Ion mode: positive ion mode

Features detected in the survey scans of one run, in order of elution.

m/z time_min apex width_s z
284.902 14.35 2.2e1 5 -
145.957 14.38 2.1e1 6 -
417.220 14.38 1.6e1 7 -
141.986 14.40 4.1e1 15 -
270.084 14.40 3.8e1 6 -
443.300 14.40 1.8e1 3 -
115.967 14.41 2.8e1 27 -
100.013 14.41 1.8e1 5 -
552.495 14.41 1.7e1 3 -
548.478 14.41 1.6e1 4 -
399.275 14.41 1.5e1 3 -
101.013 14.41 1.4e1 8 -
117.963 14.42 1.3e1 3 -
599.368 14.43 2.4e1 5 -
617.369 14.44 3.0e1 5 -
112.523 14.46 3.2e1 8 -
601.374 14.46 1.4e1 9 -
245.870 14.47 2.3e1 8 -
290.600 14.47 1.4e1 4 -
182.961 14.48 3.1e1 5 -
352.303 14.48 2.5e1 5 -
100.018 14.48 1.9e1 18 -
839.413 14.48 1.6e1 4 -
550.461 14.49 1.5e1 4 -
367.176 14.49 4.6e1 4 -
302.961 14.49 1.4e1 6 -
468.419 14.49 1.3e1 5 -
243.879 14.50 5.1e1 11 -
186.974 14.50 3.6e1 10 -
606.547 14.51 1.8e1 7 -
548.478 14.51 1.4e1 5 -
184.983 14.52 7.4e1 22 -
763.401 14.52 1.7e1 3 -
576.509 14.54 1.8e1 9 -
622.573 14.54 1.6e1 5 -
311.244 14.54 7.1e1 20 -
529.354 14.54 2.2e1 3 -
467.239 14.54 2.0e1 5 -
448.222 14.55 5.8e1 9 -
140.996 14.55 4.6e1 6 -
562.491 14.55 1.9e1 8 -
541.146 14.56 5.0e1 3 -
270.086 14.56 5.0e1 14 -
506.222 14.56 3.7e1 13 -
145.958 14.57 2.7e1 6 -
468.247 14.57 1.3e1 3 -
560.477 14.57 1.3e1 5 -
638.383 14.58 2.3e1 4 -
764.384 14.58 1.4e1 6 -
518.437 14.59 2.3e1 6 -
588.495 14.59 1.4e1 7 -
142.996 14.60 2.1e1 5 -
100.014 14.60 1.7e1 4 -
510.466 14.60 1.4e1 5 -
466.234 14.60 6.3e1 17 -
141.954 14.60 1.4e1 6 -
243.874 14.61 5.2e1 3 -
622.584 14.61 2.1e1 4 -
646.559 14.61 1.4e1 3 -
618.557 14.61 1.3e1 3 -
541.154 14.62 5.1e1 5 -
674.592 14.62 1.3e1 6 -
592.533 14.63 2.6e1 7 -
524.473 14.63 1.9e1 8 -
508.227 14.63 1.8e1 3 -
604.521 14.63 1.7e1 3 -
466.400 14.63 1.3e1 4 -
352.304 14.64 2.6e1 5 -
620.568 14.64 2.2e1 11 -
546.460 14.64 1.6e1 7 -
522.458 14.65 2.4e1 6 -
839.415 14.65 1.4e1 3 -
780.199 14.65 3.7e1 3 -
540.157 14.65 2.4e1 5 -
165.991 14.65 1.4e1 6 -
111.523 14.66 5.5e1 112 -
466.232 14.66 5.4e1 4 -
388.120 14.66 5.0e1 2 -
724.319 14.66 5.0e1 3 -
618.385 14.66 3.1e1 4 -
911.206 14.66 2.7e1 4 -
536.482 14.66 1.9e1 7 -
617.369 14.67 6.5e1 5 -
691.393 14.67 4.1e1 12 -
665.321 14.67 2.2e1 3 -
829.432 14.67 2.1e1 7 -
506.438 14.67 1.8e1 4 -
819.162 14.67 1.4e1 3 -
624.260 14.68 2.4e1 5 -
615.353 14.68 1.9e1 6 -
310.074 14.68 1.9e1 3 -
747.339 14.68 1.7e1 5 -
384.166 14.69 4.9e1 6 -
431.206 14.69 4.6e1 4 -
101.076 14.69 3.2e1 24 -
754.433 14.69 2.3e1 4 -
223.981 14.69 2.2e1 5 -
564.514 14.69 2.0e1 6 -
241.875 14.69 1.6e1 5 -
518.432 14.69 1.4e1 4 -
547.352 14.70 7.5e1 5 -
625.265 14.70 4.1e1 3 -
480.425 14.71 2.0e1 8 -
650.611 14.71 1.4e1 6 -
967.479 14.71 1.5e1 6 -
482.438 14.72 2.3e1 10 -
576.498 14.72 2.1e1 4 -
546.448 14.72 1.9e1 5 -
549.464 14.72 1.6e1 3 -
544.165 14.72 1.3e1 5 -
115.965 14.73 2.5e1 5 -
548.483 14.73 2.1e1 3 -
526.481 14.73 1.9e1 5 -
581.536 14.73 1.6e1 4 -
241.879 14.73 1.4e1 4 -
223.987 14.74 2.5e1 5 -
634.574 14.74 2.5e1 10 -
522.463 14.74 2.1e1 4 -
492.417 14.74 1.5e1 4 -
535.461 14.74 1.3e1 3 -
550.494 14.75 2.1e1 5 -
496.456 14.75 2.0e1 7 -
636.585 14.75 2.0e1 6 -
544.447 14.75 1.6e1 5 -
721.391 14.76 1.7e1 3 -
967.448 14.76 1.6e1 6 -
290.594 14.76 2.2e1 4 -
562.499 14.76 2.1e1 5 -
143.964 14.77 6.4e1 12 -
673.373 14.77 5.3e1 7 -
182.960 14.77 4.1e1 6 -
744.386 14.77 4.0e1 3 -
270.081 14.77 3.9e1 3 -
641.066 14.77 2.1e1 5 -
624.589 14.77 1.6e1 3 -
530.349 14.78 3.3e1 3 -
604.528 14.78 2.2e1 6 -
508.447 14.78 2.2e1 13 -
527.208 14.78 1.4e1 5 -
536.482 14.79 2.2e1 4 -
483.240 14.79 2.0e1 9 -
625.255 14.79 1.7e1 3 -
685.076 14.79 1.6e1 4 -
674.597 14.79 1.5e1 5 -
609.568 14.79 1.3e1 4 -
354.318 14.80 4.6e1 4 -
606.547 14.80 2.7e1 6 -
101.012 14.80 1.4e1 8 -
466.228 14.81 4.5e1 9 -
142.993 14.81 1.8e1 4 -
539.153 14.82 7.6e1 13 -
873.428 14.82 4.6e1 4 -
632.568 14.82 2.5e1 5 -
639.081 14.82 2.3e1 3 -
618.534 14.82 2.3e1 4 -
448.221 14.82 4.5e1 10 -
538.501 14.83 2.7e1 4 -
245.871 14.83 2.7e1 3 -
588.511 14.83 1.8e1 5 -
413.265 14.83 1.7e1 2 -
315.260 14.83 1.6e1 4 -
543.163 14.84 4.3e1 8 -
506.224 14.84 3.7e1 11 -
542.159 14.84 3.2e1 11 -
574.490 14.84 2.2e1 6 -
313.895 14.84 2.0e1 8 -
239.229 14.84 1.9e1 5 -
676.636 14.84 1.6e1 4 -
302.965 14.85 5.4e1 9 -
592.537 14.85 3.1e1 7 -
494.442 14.85 2.6e1 4 -
509.242 14.85 1.8e1 4 -
504.425 14.85 1.7e1 4 -
644.530 14.85 1.6e1 4 -
593.532 14.86 1.8e1 10 -
715.144 14.86 1.6e1 5 -
485.250 14.87 5.2e1 6 -
145.959 14.87 3.6e1 10 -
508.450 14.87 3.2e1 5 -
492.415 14.87 2.0e1 2 -
684.094 14.87 1.7e1 5 -
115.970 14.87 2.6e1 5 -
512.491 14.87 2.5e1 3 -
650.599 14.87 2.3e1 5 -
636.582 14.87 2.2e1 3 -
620.561 14.87 2.1e1 6 -
522.470 14.88 2.7e1 3 -
634.569 14.88 2.2e1 6 -
616.543 14.88 1.7e1 9 -
149.028 14.88 1.3e1 4 -
548.472 14.89 2.6e1 8 -
101.011 14.89 1.8e1 5 -
314.260 14.90 6.9e1 5 -
245.871 14.90 4.3e1 3 -
599.359 14.90 3.5e1 3 -
564.507 14.90 3.0e1 5 1
538.487 14.90 3.0e1 7 -
540.159 14.90 2.8e1 9 -
672.580 14.90 1.6e1 5 -
468.241 14.90 1.4e1 3 -
115.966 14.91 3.6e1 6 -
101.074 14.91 3.4e1 14 -
532.441 14.91 2.8e1 11 -
524.479 14.91 2.6e1 14 -
641.080 14.91 2.4e1 12 -
142.989 14.92 2.7e1 9 -
562.495 14.92 2.5e1 6 -
504.419 14.92 1.5e1 5 -
290.593 14.92 1.4e1 4 -
302.962 14.93 5.1e1 10 -
592.528 14.93 3.2e1 5 -
580.539 14.93 3.0e1 4 1
304.958 14.93 2.6e1 12 -
590.519 14.93 2.6e1 5 -
686.460 14.93 2.4e1 3 -
518.445 14.93 1.7e1 5 -
1025.370 14.93 1.5e1 4 -
290.598 14.93 1.4e1 6 -
663.596 14.93 1.3e1 5 -
506.231 14.93 3.6e1 5 -
619.547 14.93 2.0e1 4 -
588.490 14.93 1.7e1 8 -
608.555 14.94 3.1e1 9 -
506.440 14.94 2.7e1 6 -
117.964 14.94 1.8e1 9 -
605.532 14.94 1.7e1 5 -
377.304 14.95 3.2e1 6 -
568.547 14.95 2.3e1 4 -
558.454 14.95 2.2e1 3 -
291.601 14.95 1.6e1 5 -
644.549 14.96 2.9e1 4 -
142.992 14.96 2.9e1 5 -
622.572 14.96 2.7e1 4 -
636.602 14.96 2.1e1 3 -
113.968 14.96 1.5e1 7 -
542.169 14.97 4.6e1 18 -
508.440 14.97 3.4e1 6 -
660.599 14.97 2.2e1 4 -
662.593 14.97 2.1e1 7 -
467.243 14.98 6.1e1 7 -
622.580 14.98 3.0e1 5 -
495.422 14.98 1.6e1 3 -
642.075 14.98 1.4e1 6 -
536.480 14.98 3.5e1 7 -
572.467 14.98 2.8e1 6 -
506.221 14.99 3.3e1 5 -
335.145 14.99 2.9e1 3 -
624.577 14.99 2.7e1 5 -
596.566 14.99 2.5e1 5 -
304.963 14.99 2.0e1 6 -
825.468 14.99 1.8e1 4 -
494.447 15.00 2.6e1 8 -
453.760 15.00 2.0e1 5 -
601.373 15.00 1.6e1 4 -
405.133 15.00 1.3e1 4 -
824.476 15.01 4.3e1 3 -
646.571 15.01 2.6e1 4 -
632.547 15.01 2.2e1 5 -
509.462 15.01 1.5e1 3 -
282.266 15.02 5.6e1 3 -
559.344 15.02 2.8e1 3 -
546.453 15.02 2.7e1 5 -
100.961 15.02 2.6e1 6 -
630.543 15.02 2.2e1 3 -
582.547 15.02 2.2e1 8 -
542.522 15.02 1.6e1 4 -
614.539 15.02 1.4e1 5 -
692.635 15.02 1.4e1 6 -
336.308 15.03 7.0e1 4 -
145.955 15.03 5.3e1 7 -
223.979 15.03 4.4e1 4 -
524.478 15.03 3.3e1 3 -
117.963 15.03 2.6e1 6 -
480.425 15.03 1.9e1 4 -
156.990 15.03 1.8e1 3 -
664.620 15.03 1.8e1 8 -
549.482 15.03 1.8e1 4 -
167.985 15.03 1.6e1 6 -
520.454 15.04 3.5e1 7 -
634.568 15.04 3.5e1 3 -
592.549 15.04 2.9e1 3 -
767.400 15.04 2.3e1 5 -
498.464 15.04 2.2e1 4 -
485.258 15.04 4.7e1 5 -
245.870 15.04 3.9e1 8 -
548.472 15.04 3.7e1 6 -
286.894 15.04 2.3e1 10 -
674.597 15.04 2.0e1 5 -
101.511 15.05 4.6e1 9 -
526.495 15.05 3.2e1 4 -
603.364 15.05 2.8e1 9 -
496.455 15.05 2.6e1 9 -
662.599 15.05 2.4e1 5 -
600.366 15.05 2.4e1 6 -
676.617 15.05 2.2e1 6 -
313.885 15.05 1.9e1 10 -
137.967 15.05 1.5e1 5 -
165.992 15.06 4.0e1 4 -
560.474 15.06 2.6e1 7 -
641.074 15.06 2.4e1 9 -
561.474 15.06 1.8e1 3 -
478.398 15.06 1.5e1 5 -
622.213 15.07 4.6e1 4 -
494.434 15.07 3.2e1 14 -
138.983 15.07 2.5e1 6 -
124.963 15.07 1.6e1 4 -
765.392 15.07 1.5e1 6 -
543.159 15.08 4.6e1 5 -
550.496 15.08 3.7e1 4 -
453.753 15.08 3.2e1 3 -
110.022 15.08 3.0e1 15 -
580.165 15.08 2.9e1 5 -
621.556 15.08 2.4e1 5 -
544.440 15.08 2.1e1 6 -
647.580 15.08 1.8e1 5 -
589.510 15.08 1.5e1 8 -
967.453 15.08 1.3e1 3 -
357.284 15.09 7.1e1 3 -
265.245 15.09 6.7e1 5 -
713.430 15.09 3.4e1 3 -
991.455 15.09 3.2e1 9 -
551.386 15.09 1.4e1 5 -
339.269 15.09 5.1e1 4 -
508.449 15.09 4.1e1 5 -
529.211 15.09 3.6e1 13 -
270.266 15.09 2.0e1 6 -
774.469 15.09 1.3e1 5 -
510.477 15.10 4.5e1 5 -
291.255 15.10 3.9e1 4 -
590.524 15.10 3.9e1 9 -
644.561 15.10 2.7e1 5 -
559.338 15.10 2.6e1 5 -
611.426 15.10 2.3e1 5 -
563.506 15.10 2.2e1 4 -
239.235 15.10 1.7e1 4 -
314.265 15.11 6.3e1 14 -
186.976 15.11 5.7e1 23 -
733.388 15.11 5.1e1 4 -
534.470 15.11 4.3e1 5 -
138.978 15.11 3.0e1 17 -
574.488 15.11 2.9e1 12 -
609.566 15.11 2.1e1 6 -
638.589 15.11 2.0e1 5 -
523.467 15.11 1.8e1 12 -
182.963 15.12 6.5e1 6 -
115.969 15.12 6.2e1 31 -
485.249 15.12 4.8e1 8 -
554.385 15.12 4.2e1 4 -
353.246 15.12 3.9e1 3 -
578.517 15.12 3.8e1 10 -
540.507 15.12 3.6e1 4 -
634.580 15.12 3.5e1 13 -
970.503 15.12 2.8e1 10 -
586.477 15.12 2.2e1 4 -
573.460 15.12 1.8e1 10 -
467.239 15.13 5.5e1 9 -
632.551 15.13 3.5e1 5 -
554.526 15.13 2.8e1 9 -
660.577 15.13 2.6e1 8 -
146.982 15.13 2.5e1 4 -
525.477 15.13 2.0e1 4 -
684.569 15.13 1.9e1 5 -
871.404 15.13 1.8e1 2 -
774.452 15.13 1.5e1 5 -
566.519 15.14 4.4e1 10 -
559.347 15.14 3.5e1 6 -
616.537 15.14 2.7e1 6 -
593.526 15.14 2.6e1 2 -
114.019 15.14 2.6e1 22 -
607.542 15.14 2.1e1 3 -
641.090 15.14 1.9e1 6 -
256.904 15.14 1.8e1 5 -
620.562 15.15 4.6e1 11 -
144.985 15.15 4.5e1 13 -
117.965 15.15 3.5e1 6 -
526.498 15.15 3.0e1 4 -
588.501 15.15 2.9e1 10 -
619.550 15.15 2.4e1 4 -
485.258 15.15 4.6e1 7 -
608.560 15.15 3.9e1 8 -
101.512 15.15 3.9e1 15 -
302.965 15.15 3.8e1 5 -
101.013 15.15 3.6e1 29 -
568.542 15.15 3.0e1 9 -
532.452 15.15 2.8e1 6 -
284.898 15.16 5.1e1 7 -
145.956 15.16 5.0e1 5 -
644.572 15.16 2.6e1 4 -
678.411 15.16 2.5e1 3 -
185.987 15.16 1.4e1 10 -
540.164 15.16 1.3e1 5 -
534.463 15.17 4.2e1 9 -
662.608 15.17 3.1e1 4 -
676.624 15.17 2.8e1 5 -
286.899 15.17 1.9e1 5 -
977.490 15.17 1.8e1 4 -
564.506 15.18 5.1e1 6 -
314.259 15.18 4.6e1 4 -
580.549 15.18 3.6e1 3 -
505.215 15.18 3.5e1 6 -
